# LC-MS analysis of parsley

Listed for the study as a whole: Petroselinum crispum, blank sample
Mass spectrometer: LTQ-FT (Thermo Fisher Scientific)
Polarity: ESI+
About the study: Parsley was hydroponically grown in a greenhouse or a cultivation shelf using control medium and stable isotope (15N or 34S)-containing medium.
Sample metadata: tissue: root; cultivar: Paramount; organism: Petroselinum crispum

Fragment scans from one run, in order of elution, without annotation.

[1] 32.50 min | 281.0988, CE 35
    m/z (Th)       I(rel)
-------------------------
    161.9718          100
    135.9513           33
    119.9597           20
    263.1285            3

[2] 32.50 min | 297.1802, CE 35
    m/z (Th)       I(rel)
-------------------------
    239.1380          100
    168.1587           36
    222.0406            5
    280.1700            5
    279.0785            5
    110.0499            4
    130.0562            3
    150.1203            2
    179.9377            2

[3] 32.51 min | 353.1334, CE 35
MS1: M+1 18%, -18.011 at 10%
    m/z (Th)       I(rel)
-------------------------
    335.1559          100
    336.2162           17
    182.0387            2

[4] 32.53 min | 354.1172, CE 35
    m/z (Th)       I(rel)
-------------------------
    191.9954          100
    336.1549           50
    174.0691           33
    335.1580           12
    337.1745            6
    146.0142            2

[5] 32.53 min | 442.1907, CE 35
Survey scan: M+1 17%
    m/z (Th)       I(rel)
-------------------------
    338.9365          100
    339.9333           64
    320.8233           46
    322.0063           32
    425.3015           14
    337.8654            5
    162.9966            5
    374.0615            4
    302.8556            3
    377.9406            3
    434.4207            3
    303.9224            2
    281.0032            2
    424.3818            2

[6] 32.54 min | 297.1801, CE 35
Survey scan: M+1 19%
    m/z (Th)       I(rel)
-------------------------
    239.1208          100
    168.0832           33
    280.1840            7
    279.1619            5
    110.1061            5
    222.0333            4
    179.9888            2
    129.9911            2

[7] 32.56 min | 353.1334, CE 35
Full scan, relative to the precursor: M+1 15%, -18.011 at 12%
    m/z (Th)       I(rel)
-------------------------
    335.1547          100
    336.1915           16

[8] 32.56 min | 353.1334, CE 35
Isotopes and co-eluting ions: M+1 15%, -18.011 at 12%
    m/z (Th)       I(rel)
-------------------------
    192.0783          100
    336.1825           49
    174.0036           33
    335.1422           16
    337.2355            4
    146.0736            3

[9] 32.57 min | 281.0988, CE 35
    m/z (Th)       I(rel)
-------------------------
    161.9613          100
    135.9723           29
    119.9801           21
    263.2662            3
    272.0757            2

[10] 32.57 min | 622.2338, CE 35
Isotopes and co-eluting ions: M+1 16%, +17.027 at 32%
    m/z (Th)       I(rel)
-------------------------
    414.2709          100
    282.1306           79
    327.9362           51
    604.4434           42
    609.6806           41
    577.5248           35
    603.4326           33
    548.3935           22
    540.6243           21
    459.2057           19
    585.6168           18
    600.9803           16
    489.8309           16
    551.7366           15
    520.8505           15
    263.9382           13
    251.9375           13
    309.3690           13
    516.5063           12
    404.2818           12
    430.3201           12
    595.8660           12
    557.4719           12
    506.5405           11
    450.1395           11
    466.6703           11
    484.0014           11
    467.3832           11
    556.8217           10
    444.1232           10
    426.0302           10
    237.1707           10
    476.3546            9
    500.0027            9
    313.2388            8
    597.3743            8

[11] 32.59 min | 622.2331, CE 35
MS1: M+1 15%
    m/z (Th)       I(rel)
-------------------------
    414.2800          100
    281.8534           72
    603.3486           69
    604.3367           55
    444.1956           51
    586.5173           46
    577.3353           43
    462.2674           41
    607.1404           38
    445.2834           38
    556.0681           35
    585.5391           34
    280.3335           32
    559.3515           30
    605.3853           28
    546.7093           28
    263.7715           27
    600.8480           24
    467.3074           23
    217.1241           22
    492.3686           20
    475.4384           19
    568.4172           18
    578.2783           18
    517.3509           18
    460.2455           17
    560.6496           17
    373.0248           16
    424.1990           15
    581.0776           15
    473.1093           14
    499.5583           13
    522.1808           13
    182.8915           13
    547.3995           13
    312.0355           13

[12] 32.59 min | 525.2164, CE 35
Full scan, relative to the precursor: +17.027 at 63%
    m/z (Th)       I(rel)
-------------------------
    349.1766          100
    507.2747          100
    345.1645           33
    479.0704           14
    460.4727           12
    392.1111           11
    327.1270           11
    378.2543           10
    395.8792            9
    363.2690            9
    489.2939            7
    449.2934            6
    444.1678            6
    248.2600            6
    393.1193            6
    481.4592            5
    312.0095            5
    383.4609            4
    421.0189            4
    309.0729            4
    361.2612            4
    249.1908            4
    305.3276            3
    429.8433            3
    362.2047            3
    450.0464            3
    281.1318            3
    347.2415            3
    471.3857            2
    418.1940            2
    419.3914            2
    465.1120            2
    424.2465            2
    217.0294            2
    201.0131            2

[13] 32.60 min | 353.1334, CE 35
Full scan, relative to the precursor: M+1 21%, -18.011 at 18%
    m/z (Th)       I(rel)
-------------------------
    192.0302          100
    336.1862           50
    174.0797           30
    335.1896           17
    337.1458            7
    146.0075            3
    233.1229            2

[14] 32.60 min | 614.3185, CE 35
    m/z (Th)       I(rel)
-------------------------
    342.3262          100
    596.0393           99
    596.6881           93
    598.6027           92
    584.2484           92
    507.1896           83
    451.4977           78
    532.8015           76
    481.9390           73
    493.4142           72
    540.1545           69
    495.5634           63
    543.2039           63
    526.2831           58
    555.9882           57
    452.4568           51
    586.1917           41
    399.2344           35
    599.2575           33
    567.8755           32
    522.2447           32
    508.2714           31
    444.2607           30
    551.2403           30
    420.8162           29
    213.2041           29
    325.3441           28
    525.3568           27
    410.9511           26
    310.1433           26
    573.1851           26
    241.8689           26
    356.8778           26
    359.2744           25
    438.7746           24
    393.2609           23

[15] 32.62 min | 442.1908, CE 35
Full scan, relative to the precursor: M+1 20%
    m/z (Th)       I(rel)
-------------------------
    339.0388          100
    320.8646           56
    338.3273           11
    162.9631            6
    320.1271            5
    302.8794            4
    424.3328            3
    374.1463            3
    145.0562            3
    231.0325            2
    213.1902            2
    337.4054            2
    356.0629            2

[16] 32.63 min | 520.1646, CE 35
    m/z (Th)       I(rel)
-------------------------
    320.9464          100
    338.8320           78
    484.8318           52
    502.5545           45
    309.0432           42
    323.0327           32
    147.0447           28
    320.0291           17
    162.9920           15
    164.9725           15
    356.1447           11
    501.1643           11
    302.9342            9
    308.0763            9
    457.3151            9
    467.1547            8
    344.1567            7
    511.1431            6
    159.0508            6
    326.7799            5
    495.2327            5
    432.4378            4
    357.7280            4
    475.5607            4
    454.5175            4
    439.0002            4
    391.3415            4
    485.4429            3
    505.4039            3
    285.0433            2
    482.5600            2
    179.0826            2
    345.2145            2
    479.1521            2
    305.1501            2
    480.4780            2

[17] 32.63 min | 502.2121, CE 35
    m/z (Th)       I(rel)
-------------------------
    269.0976          100
    322.8968           73
    484.3040           41
    340.1664           24
    339.2431           22
    485.1375           16
    286.8934           14
    355.2183           13
    466.9374           13
    373.2007           13
    492.7904           11
    421.0403           10
    458.4628            9
    207.0952            9
    493.5932            8
    496.0627            7
    417.2073            6
    391.2699            6
    436.0984            5
    369.1518            5
    401.3023            4
    385.4181            4
    307.9672            4
    364.2668            4
    386.3297            4
    350.3137            3
    258.1633            3
    357.3624            3
    424.9045            3
    389.4353            3
    393.0640            3
    305.2146            3
    248.2598            3
    143.1392            3
    355.9750            3
    426.4971            3

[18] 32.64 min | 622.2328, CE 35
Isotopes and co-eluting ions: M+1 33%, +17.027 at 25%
    m/z (Th)       I(rel)
-------------------------
    603.4182          100
    604.4478           78
    282.2037           59
    328.0966           57
    612.3342           51
    577.3823           48
    414.3068           47
    564.1768           40
    555.5032           33
    272.0753           28
    444.9626           27
    388.6527           26
    589.9608           26
    493.3770           26
    303.2241           23
    556.7836           22
    532.3162           21
    513.2044           21
    371.1331           21
    605.3704           20
    576.1738           19
    490.1326           18
    264.0251           18
    461.1769           18
    373.2133           17
    413.6840           15
    520.2991           14
    549.8572           14
    498.3113           13
    341.3665           13
    458.3475           12
    366.1494           12
    525.7203           12
    533.6477           12
    484.4075           11
    276.2929           11

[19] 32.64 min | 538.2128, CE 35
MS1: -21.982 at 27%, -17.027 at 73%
    m/z (Th)       I(rel)
-------------------------
    520.7383          100
    519.8613           79
    363.1663           63
    358.2666           58
    424.4338           56
    376.0500           51
    359.1277           45
    409.1063           19
    492.2702           16
    467.4435           16
    322.9481           14
    360.9534           14
    474.1248           12
    502.1929           12
    350.3898           11
    425.2220           11
    479.1667           11
    196.8683           11
    340.4005           11
    345.1934           10
    510.4346           10
    507.0468           10
    211.2399            9
    179.1876            9
    463.0960            9
    496.7201            8
    277.0872            8
    249.2142            8
    391.3204            8
    508.0695            8
    375.3376            8
    207.0809            7
    446.7899            7
    493.0631            7
    471.4246            6
    476.2587            6

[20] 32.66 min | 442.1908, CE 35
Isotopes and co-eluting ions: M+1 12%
    m/z (Th)       I(rel)
-------------------------
    338.8448          100
    320.9732           39
    320.2518           11
    162.9232            5
    374.1055            3
    302.9224            2
    424.3522            2

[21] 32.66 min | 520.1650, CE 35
    m/z (Th)       I(rel)
-------------------------
    338.9626          100
    321.0035           73
    309.0879           58
    484.8196           54
    502.2244           53
    323.1594           41
    163.0083           28
    165.0426           27
    147.0085           25
    320.2725           21
    503.0907           14
    344.2675           11
    483.9213           10
    356.1693           10
    389.2874            8
    302.8129            8
    326.6910            8
    467.2833            6
    308.3809            6
    391.3803            5
    159.0868            5
    476.3232            5
    405.4634            4
    371.0577            4
    496.7631            3
    223.2467            3
    340.3776            3
    390.3337            3
    489.5135            3
    475.1635            3
    183.8909            2
    305.2388            2
    307.7384            2
    466.3249            2
    432.4412            2
    337.1158            2

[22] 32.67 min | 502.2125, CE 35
    m/z (Th)       I(rel)
-------------------------
    269.0820          100
    322.7617           94
    484.3113           38
    286.9714           28
    340.1882           25
    466.9589           20
    373.1469           16
    207.1792           16
    338.9640           11
    485.1891           11
    493.0276            9
    437.8355            8
    442.8850            7
    335.1726            7
    421.0979            7
    387.4649            7
    357.2405            7
    461.6952            6
    379.2879            6
    378.4245            6
    440.0771            5
    427.2337            5
    467.6938            5
    493.7670            5
    458.4497            5
    480.4726            5
    383.8745            4
    337.1141            4
    142.8345            4
    175.0320            4
    371.4471            4
    388.3318            4
    483.3783            4
    308.1785            4
    223.2026            4
    372.2477            3

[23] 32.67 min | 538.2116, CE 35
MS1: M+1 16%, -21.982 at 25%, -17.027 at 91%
    m/z (Th)       I(rel)
-------------------------
    520.7952          100
    376.2203           69
    502.2614           48
    424.3193           47
    519.8971           45
    363.3195           32
    333.9636           29
    345.1927           27
    492.3661           22
    277.0985           20
    379.2365           19
    359.0710           19
    366.8214           16
    322.8571           16
    360.8641           16
    405.4432           16
    317.0753           14
    179.0305           12
    340.2575           12
    425.4783           12
    409.3304           11
    324.3524           11
    199.2236           11
    401.2809           10
    451.4155           10
    528.4994           10
    305.1195           10
    479.1885            9
    529.3535            9
    314.2233            9
    341.4079            8
    476.0980            7
    515.8991            7
    283.0855            6
    374.3401            6
    493.3762            6

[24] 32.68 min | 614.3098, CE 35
    m/z (Th)       I(rel)
-------------------------
    596.0461          100
    434.2216           44
    524.3987           40
    593.7199           30
    570.4771           29
    513.6184           27
    451.1312           23
    452.2556           20
    597.3642           19
    343.0670           18
    494.1324           18
    576.0192           16
    598.5489           16
    485.3515           15
    548.1898           15
    531.0023           15
    484.7220           15
    525.0679           13
    510.4283           12
    530.0186           12
    585.4160           12
    493.0972           12
    449.2916           11
    339.1018           11
    604.4936           11
    536.4686           10
    560.5147            9
    402.3750            9
    366.4432            9
    289.1695            9
    322.3333            8
    412.2977            8
    491.4099            7
    540.0530            7
    244.0498            7
    426.4011            6

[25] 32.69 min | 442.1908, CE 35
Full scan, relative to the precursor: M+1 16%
    m/z (Th)       I(rel)
-------------------------
    338.9413          100
    320.9598           40
    338.2295           15
    320.3365           11
    162.8703            5
    374.1269            3
    302.9296            3
    326.2504            2
    231.0163            2

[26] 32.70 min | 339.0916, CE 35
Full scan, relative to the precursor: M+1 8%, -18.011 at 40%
    m/z (Th)       I(rel)
-------------------------
    321.1104          100
    176.9243           20
    162.9346           16
    302.8738           13
    324.6682            7
    293.2785            7
    325.2855            6
    136.1028            6
    263.9891            6
    322.8351            6
    297.8778            5
     98.0722            5
    279.1631            5
    303.7747            5
    294.2708            4
    252.1823            4
    232.9228            4
    284.8002            4
    234.2928            4
    276.3468            4
    243.0222            3
    147.0603            3
    286.7382            3
    306.7847            3
    231.2444            3
    311.1653            3
    218.9271            3
    280.8323            3
    182.1177            3
    159.0099            2
    170.1583            2
    175.1238            2
    305.2185            2
    149.0207            2

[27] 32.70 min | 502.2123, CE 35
    m/z (Th)       I(rel)
-------------------------
    269.1776          100
    322.8650           82
    207.0377           52
    484.3143           42
    286.8053           41
    484.9548           26
    420.9763           20
    355.1790           17
    322.1987           16
    305.1065           16
    339.2729           14
    308.0820           12
    483.3644           11
    492.4668           10
    335.2985           10
    466.3633            9
    340.3340            9
    391.1737            9
    276.1567            8
    251.0468            8
    231.1735            7
    449.3225            7
    409.2715            6
    337.2742            6
    332.9623            6
    467.1075            6
    309.8912            6
    400.2722            5
    439.0456            5
    324.9336            5
    362.1310            5
    419.7853            5
    290.8681            4
    416.0325            4
    336.0928            4
    208.1063            4

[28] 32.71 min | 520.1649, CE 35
    m/z (Th)       I(rel)
-------------------------
    320.9027          100
    338.7994           78
    308.9693           65
    502.4941           40
    162.9877           31
    323.1568           29
    484.9340           28
    147.0586           26
    501.5804           15
    390.9150           14
    467.2909           12
    356.3774           11
    165.0747           11
    432.3192           10
    389.1283           10
    159.0797            9
    326.7895            9
    510.9305            7
    503.4367            7
    303.0877            7
    483.8386            7
    476.2153            6
    497.4202            6
    214.9440            5
    399.0387            5
    366.3104            5
    479.9925            4
    372.7439            4
    334.7302            4
    344.1237            4
    388.0042            4
    355.2566            3
    181.9410            3
    273.2477            3
    270.9908            3
    284.7559            3

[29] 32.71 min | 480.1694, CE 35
    m/z (Th)       I(rel)
-------------------------
    462.5657          100
    350.2388           27
    330.7207           15
    300.7027           14
    203.2535           11
    294.9523           11
    395.3169           11
    444.7927           10
    470.6825            9
    283.1799            8
    333.0915            8
    391.1479            6
    426.5088            6
    464.8415            6
    471.6968            5
    249.0827            5
    394.2482            4
    382.3337            4
    378.0945            4
    318.1248            4
    347.1807            3
    317.2871            3
    258.7144            3
    265.1851            3
    457.1267            3
    347.9194            3
    332.3639            3
    408.3257            3
    344.1668            3
    278.9249            3
    365.1682            3
    419.7289            2
    436.3279            2
    341.2383            2
    211.1317            2
    201.1484            2

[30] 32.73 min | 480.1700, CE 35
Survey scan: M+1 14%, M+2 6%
    m/z (Th)       I(rel)
-------------------------
    462.6674          100
    461.5051           32
    330.7348           18
    168.9262           16
    350.2359           16
    301.0737           13
    295.0262           11
    299.7133           11
    444.3505           10
    351.2252            9
    434.7229            8
    300.3695            8
    177.1259            8
    395.3171            8
    377.3785            7
    357.8801            6
    416.8042            5
    283.1797            5
    471.1566            5
    365.3740            5
    431.8066            5
    389.4724            4
    415.9895            4
    317.8215            4
    258.7365            4
    443.2941            4
    332.3982            4
    382.2755            4
    254.0230            3
    390.2559            3
    349.1617            3
    247.2220            3
    240.9846            3
    439.4507            3
    359.4089            3
    449.7572            3

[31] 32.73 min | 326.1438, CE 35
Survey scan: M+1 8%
    m/z (Th)       I(rel)
-------------------------
    291.0657          100
    269.1754           39
    231.0148           22
    273.0515           19
    248.9181           15
    268.1687            8
    270.2707            6
    105.0049            4
    308.1678            3
    126.9348            2

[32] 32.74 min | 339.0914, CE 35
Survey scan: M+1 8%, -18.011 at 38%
    m/z (Th)       I(rel)
-------------------------
    321.1428          100
    253.2032           36
    163.0097           27
    325.1069           20
    303.1129           20
    159.0633           18
    177.1155           16
    311.0415           12
    293.2126           10
    181.9478            9
    252.2196            9
    141.0161            8
    322.0526            8
    329.8882            8
    174.9983            7
    144.9842            7
    324.3660            6
    127.0380            6
    262.8969            6
    315.0660            6
    280.2680            6
    262.2968            5
    264.2393            5
    152.1305            4
    279.1171            4
    273.3220            4
    147.0264            4
    261.1534            4
    283.1135            4
    306.9813            4
    162.1495            3
    135.9695            3
    295.2634            3
    224.0319            3
    241.0080            3
    292.1109            3

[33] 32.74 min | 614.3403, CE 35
    m/z (Th)       I(rel)
-------------------------
    596.1453          100
    498.7225           82
    425.2171           79
    507.3388           75
    525.7913           57
    570.5592           47
    526.7964           42
    287.9977           37
    575.4655           36
    510.1457           33
    427.3504           32
    367.0233           31
    480.0203           27
    583.6265           27
    423.9104           24
    534.1956           24
    342.2821           24
    350.3271           23
    436.2592           22
    454.2969           22
    356.9114           20
    452.1397           20
    497.0420           19
    443.2454           18
    396.4147           17
    379.4120           17
    579.4235           17
    346.0549           15
    539.2151           15
    341.3502           14
    325.2663           14
    569.4887           13
    597.0009           13
    559.9401           13
    532.9431           13
    567.0215           12

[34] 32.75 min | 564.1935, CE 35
    m/z (Th)       I(rel)
-------------------------
    546.3039          100
    331.1096           84
    366.8773           64
    495.1826           28
    497.3720           25
    539.7342           23
    501.2294           23
    545.2895           23
    528.3344           22
    387.2452           21
    204.8618           20
    527.1676           16
    384.6927           15
    547.0479           14
    533.4109           11
    383.7098           10
    480.2885           10
    417.4706            9
    410.8367            9
    518.2948            9
    436.8735            8
    432.3195            8
    313.0970            7
    519.5369            7
    491.3133            7
    281.3282            7
    469.6968            7
    482.7245            7
    355.3689            6
    534.1156            6
    520.3631            6
    419.9280            6
    501.8315            6
    402.1501            5
    254.2051            5
    443.0842            5

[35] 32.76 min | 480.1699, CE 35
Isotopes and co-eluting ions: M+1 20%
    m/z (Th)       I(rel)
-------------------------
    462.7399          100
    462.1079           71
    331.0214           39
    169.0805           34
    395.2318           20
    300.8088           18
    350.2113           17
    295.0598           15
    444.3062           14
    461.3493           13
    377.3787           12
    445.3080           11
    330.2958           11
    282.8955           11
    258.7666           10
    443.1366            9
    247.1430            9
    359.1562            7
    471.4132            7
    449.4361            6
    248.2431            6
    417.4378            5
    351.1887            5
    245.0825            5
    299.8293            5
    368.9586            5
    331.9977            5
    415.8988            4
    298.0607            4
    151.1072            4
    352.1093            4
    435.3054            4
    419.9893            4
    315.2202            4
    451.9759            4
    290.0772            4

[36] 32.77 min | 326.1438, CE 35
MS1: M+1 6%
    m/z (Th)       I(rel)
-------------------------
    290.9561          100
    269.1936           22
    231.0137           21
    273.0487           16
    290.2701           12
    249.0593           11
    268.3008            7
    104.9771            3
    270.2977            3
    308.1561            3
    126.9721            3

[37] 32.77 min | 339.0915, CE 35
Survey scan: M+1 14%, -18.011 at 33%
    m/z (Th)       I(rel)
-------------------------
    320.9819          100
    253.0680           26
    302.7953           13
    324.6874           10
    176.9990           10
    252.1480            9
    162.9451            8
    320.1321            7
    264.0139            7
    158.9657            6
    325.3116            5
    321.9764            4
    293.2994            4
    317.8575            4
    235.0895            3
    224.0098            3
    263.0629            3
    251.2034            3
    332.9724            3
    277.0945            3
    275.0856            3
    144.9688            3
    298.1298            2
    254.2290            2
    210.2519            2
    186.9377            2
    306.9505            2
    218.9957            2
    175.1148            2
    330.2567            2

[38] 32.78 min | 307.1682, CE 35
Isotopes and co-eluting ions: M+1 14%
    m/z (Th)       I(rel)
-------------------------
    243.1553          100
    215.0796           57
    262.1039           10
    289.0363            4

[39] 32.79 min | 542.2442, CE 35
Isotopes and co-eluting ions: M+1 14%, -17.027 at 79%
    m/z (Th)       I(rel)
-------------------------
    525.2172          100
    435.6539           45
    524.4664           30
    507.2753           25
    380.0884           13
    429.8848           10
    363.3602           10
    218.2144            8
    436.4816            8
    479.2372            8
    361.3732            6
    474.5052            6
    381.2542            6
    481.7632            5
    529.5021            4
    345.3409            4
    412.4644            4
    425.1620            4
    533.0901            4
    509.8354            3
    227.2691            3
    362.2742            3
    477.7924            3
    366.2888            3
    156.1309            3
    494.2067            3
    534.0020            3
    510.7244            2
    233.1721            2
    418.4104            2
    338.7366            2
    408.9047            2

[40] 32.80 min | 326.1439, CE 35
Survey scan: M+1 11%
    m/z (Th)       I(rel)
-------------------------
    290.9615          100
    231.0119           22
    269.2191           18
    273.0350           18
    290.3171           13
    248.9725           12
    268.1342            4
    104.9797            4
    270.2561            3
    248.2539            3
    126.9980            2
    266.0359            2
